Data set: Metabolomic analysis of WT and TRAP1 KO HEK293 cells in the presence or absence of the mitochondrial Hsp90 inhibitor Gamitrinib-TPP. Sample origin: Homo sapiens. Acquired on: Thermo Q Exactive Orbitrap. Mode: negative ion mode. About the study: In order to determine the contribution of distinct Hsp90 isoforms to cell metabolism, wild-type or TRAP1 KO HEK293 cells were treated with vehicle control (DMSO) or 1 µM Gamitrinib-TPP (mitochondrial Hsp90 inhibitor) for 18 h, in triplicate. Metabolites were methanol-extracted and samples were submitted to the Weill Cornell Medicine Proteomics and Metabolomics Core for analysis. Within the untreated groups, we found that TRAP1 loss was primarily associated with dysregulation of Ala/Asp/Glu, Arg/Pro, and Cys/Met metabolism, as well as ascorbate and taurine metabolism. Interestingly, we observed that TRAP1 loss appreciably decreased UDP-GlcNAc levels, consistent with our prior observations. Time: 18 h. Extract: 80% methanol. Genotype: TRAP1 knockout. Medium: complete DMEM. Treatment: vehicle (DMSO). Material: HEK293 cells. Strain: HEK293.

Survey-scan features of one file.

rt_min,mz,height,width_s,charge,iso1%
11.54,356.104,4.6e4,6,-,-
11.54,90.010,3.8e4,9,-,-
11.54,295.093,2.3e4,14,-,-
11.56,351.094,1.5e5,17,-,-
11.56,146.073,7.1e4,17,-,-
11.56,431.091,5.8e4,12,-,-
11.56,841.261,4.6e4,9,-,-
11.58,193.035,1.5e5,18,-,-
11.58,124.004,1.3e5,49,-,-
11.58,167.108,9.2e4,72,-,-
11.58,128.031,8.6e4,20,-,-
11.58,497.094,8.5e4,8,-,-
11.58,294.103,6.1e4,25,-,-
11.58,141.056,5.9e4,65,-,-
11.58,196.029,5.1e4,9,-,-
11.58,133.052,4.0e4,17,-,-
11.58,477.168,3.8e4,13,-,-
11.60,488.162,1.1e5,9,-,-
11.60,475.112,8.2e4,14,-,-
11.60,776.221,6.9e4,6,-,-
11.60,159.103,4.2e4,15,-,-
11.60,156.012,3.9e4,8,-,-
11.62,593.147,2.3e5,14,-,-
11.62,146.032,2.0e5,8,-,-
11.62,681.222,9.9e4,13,-,-
11.62,667.187,7.8e4,12,-,-
11.62,152.002,6.7e4,14,-,-
11.62,652.198,5.6e4,8,-,-
11.62,842.313,4.9e4,11,-,-
11.62,615.131,4.7e4,13,-,-
11.62,334.126,2.5e4,12,-,-
11.64,155.071,1.0e5,490,-,-
11.64,317.086,5.3e4,7,-,-
11.64,163.040,4.8e4,20,-,-
11.64,151.051,4.6e4,14,-,-
11.64,98.044,2.4e4,11,-,-
11.64,274.105,2.3e4,7,-,-
11.66,476.165,2.2e5,12,-,-
11.66,244.023,1.5e5,14,-,-
11.66,659.237,1.5e5,14,1,28
11.66,441.099,1.1e5,8,-,-
11.66,131.071,7.9e4,444,-,-
11.66,468.011,5.2e4,8,-,-
11.66,233.155,5.1e4,8,-,-
11.66,185.057,4.5e4,18,-,-
11.68,455.096,3.3e5,11,1,16
11.68,498.147,2.4e5,13,-,-
11.68,71.517,6.4e4,11,-,-
11.68,799.258,4.9e4,6,-,-
11.68,136.007,4.6e4,8,-,-
11.68,514.121,2.5e4,8,-,-
11.70,331.055,2.0e5,12,-,-
11.70,638.167,1.8e5,9,1,24
11.70,368.063,1.3e5,14,-,-
11.70,135.045,1.3e5,49,-,-
11.70,364.038,1.1e5,9,-,-
11.70,128.040,1.0e5,15,-,-
11.70,573.130,8.9e4,8,-,-
11.70,520.129,8.7e4,14,-,-
11.70,245.078,8.2e4,13,-,-
11.70,168.989,7.9e4,92,-,-
11.70,390.034,7.4e4,8,-,-
11.70,353.037,7.1e4,11,-,-
11.70,116.043,5.7e4,39,-,-
11.70,594.149,5.4e4,13,-,-
11.70,821.240,5.3e4,11,-,-
11.70,484.116,5.2e4,11,-,-
11.70,471.069,4.6e4,8,-,-
11.70,828.280,2.6e4,8,-,-
11.72,255.233,2.2e5,348,-,-
11.72,477.077,1.0e5,12,-,-
11.72,124.004,9.8e4,437,-,-
11.72,130.040,8.5e4,15,-,-
11.72,397.988,6.5e4,13,-,-
11.72,595.112,6.0e4,8,-,-
11.72,152.035,5.2e4,44,-,-
11.72,148.046,5.1e4,7,-,-
11.72,131.986,4.5e4,44,-,-
11.72,79.956,2.5e4,13,-,-
11.74,283.264,2.1e5,272,-,-
11.74,146.066,1.4e5,9,-,-
11.74,238.093,9.8e4,6,-,-
11.74,101.036,8.7e4,42,-,-
11.74,265.148,7.9e4,6,-,-
11.74,128.039,7.8e4,18,-,-
11.74,119.025,6.2e4,22,-,-
11.74,311.169,6.1e4,5,-,-
11.74,325.184,5.9e4,22,-,-
11.74,245.971,5.2e4,12,-,-
11.74,244.014,4.9e4,14,-,-
11.74,79.957,4.7e4,13,-,-
11.74,244.986,4.6e4,21,-,-
11.74,139.999,4.3e4,30,-,-
11.74,250.020,3.9e4,8,-,-
11.76,191.020,2.4e5,24,-,-
11.76,74.025,2.2e5,64,-,-
11.76,98.967,2.1e5,8,-,-
11.76,174.041,1.8e5,8,-,-
11.76,103.004,1.6e5,5,-,-
11.76,206.001,1.3e5,6,-,-
11.76,175.025,1.2e5,6,-,-
11.76,101.061,1.1e5,426,-,-
11.76,229.083,1.1e5,12,-,-
11.76,236.988,9.7e4,5,-,-
11.76,131.046,7.5e4,6,-,-
11.76,164.072,7.5e4,110,-,-
11.76,344.019,7.1e4,8,-,-
11.76,130.015,6.9e4,36,-,-
11.76,169.025,6.8e4,20,-,-
11.76,171.041,6.6e4,48,-,-
11.76,82.041,6.1e4,133,-,-
11.76,149.009,5.9e4,6,-,-
11.76,172.025,5.6e4,6,-,-
11.76,152.046,5.5e4,19,-,-
11.76,103.015,5.2e4,142,-,-
11.76,280.104,4.7e4,13,-,-
11.76,155.021,4.3e4,18,-,-
11.76,190.036,4.2e4,7,-,-
11.76,156.042,4.1e4,8,-,-
11.76,137.987,4.0e4,7,-,-
11.78,160.062,3.0e5,12,-,-
11.78,359.045,8.0e4,12,-,-
11.78,87.045,7.9e4,217,-,-
11.78,118.015,6.2e4,11,-,-
11.78,225.987,5.9e4,6,-,-
11.78,279.083,5.1e4,7,-,-
11.78,118.999,4.4e4,10,-,-
11.78,317.039,4.3e4,8,-,-
11.78,159.041,3.5e4,8,-,-
11.78,133.992,3.4e4,17,-,-
11.80,294.083,2.0e5,10,-,-
11.80,127.040,1.4e5,438,-,-
11.80,132.023,1.2e5,21,-,-
11.80,189.077,7.3e4,21,-,-
11.80,272.054,5.4e4,14,-,-
11.80,184.062,5.3e4,10,-,-
11.80,202.018,3.8e4,8,-,-
11.80,136.052,3.4e4,40,-,-
11.82,165.019,2.0e5,50,-,-
11.82,257.078,1.4e5,13,-,-
11.82,267.072,1.2e5,16,-,-
11.82,250.031,1.1e5,28,-,-
11.82,95.976,1.1e5,32,-,-
11.82,220.028,1.1e5,13,-,-
11.82,241.012,6.1e4,14,-,-
11.82,460.025,5.8e4,10,-,-
11.82,172.990,4.8e4,7,-,-
11.82,201.040,4.6e4,11,-,-
11.82,117.031,3.9e4,12,-,-
11.82,149.061,3.2e4,11,-,-
11.82,140.994,3.2e4,12,-,-
11.82,288.950,3.1e4,7,-,-
11.82,170.082,2.7e4,20,-,-
11.82,220.887,2.6e4,6,-,-
11.82,134.025,2.3e4,17,-,-
11.84,275.089,2.3e5,11,-,-
11.84,441.080,8.1e4,8,-,-
11.84,94.030,4.7e4,40,-,-
11.84,221.067,3.4e4,31,-,-
11.86,315.096,1.8e5,13,-,-
11.86,140.035,1.3e5,524,-,-
11.86,323.047,1.2e5,11,-,-
11.86,266.005,8.0e4,20,-,-
11.86,345.029,7.4e4,10,-,-
11.86,137.941,5.2e4,31,-,-
11.86,506.113,3.9e4,6,-,-
11.86,461.096,2.8e4,7,-,-
11.86,173.057,2.7e4,14,-,-
11.86,217.008,2.3e4,9,-,-
11.88,383.973,1.4e5,17,-,-
11.88,303.024,5.8e4,9,-,-
11.88,91.030,5.5e4,25,-,-
11.88,329.030,4.9e4,9,-,-
11.88,397.100,4.2e4,5,-,-
11.88,766.120,4.0e4,10,-,-
11.88,307.992,3.9e4,9,-,-
11.88,450.173,3.6e4,14,-,-
11.90,382.550,2.9e5,16,2,31
11.90,189.989,1.4e5,15,-,-
11.90,71.014,1.3e5,17,-,-
11.90,182.989,1.3e5,488,-,-
11.90,331.014,7.7e4,10,-,-
11.90,188.046,6.7e4,12,-,-
11.90,265.068,5.6e4,7,-,-
11.90,191.986,5.5e4,10,-,-
11.90,259.057,4.8e4,10,-,-
11.90,442.069,3.7e4,6,-,-
11.90,419.081,3.6e4,7,-,-
11.90,128.072,3.5e4,31,-,-
11.92,154.012,2.1e5,12,-,-
11.92,188.963,1.5e5,14,-,-
11.92,309.032,1.4e5,9,-,-
11.92,306.995,5.0e4,14,-,-
11.92,337.078,3.4e4,7,-,-
11.92,194.989,2.8e4,13,-,-
11.92,162.031,2.4e4,10,-,-
11.94,132.037,2.1e5,15,-,-
11.94,132.069,2.0e5,11,-,-
11.94,200.057,1.9e5,28,-,-
11.94,312.094,8.2e4,12,-,-
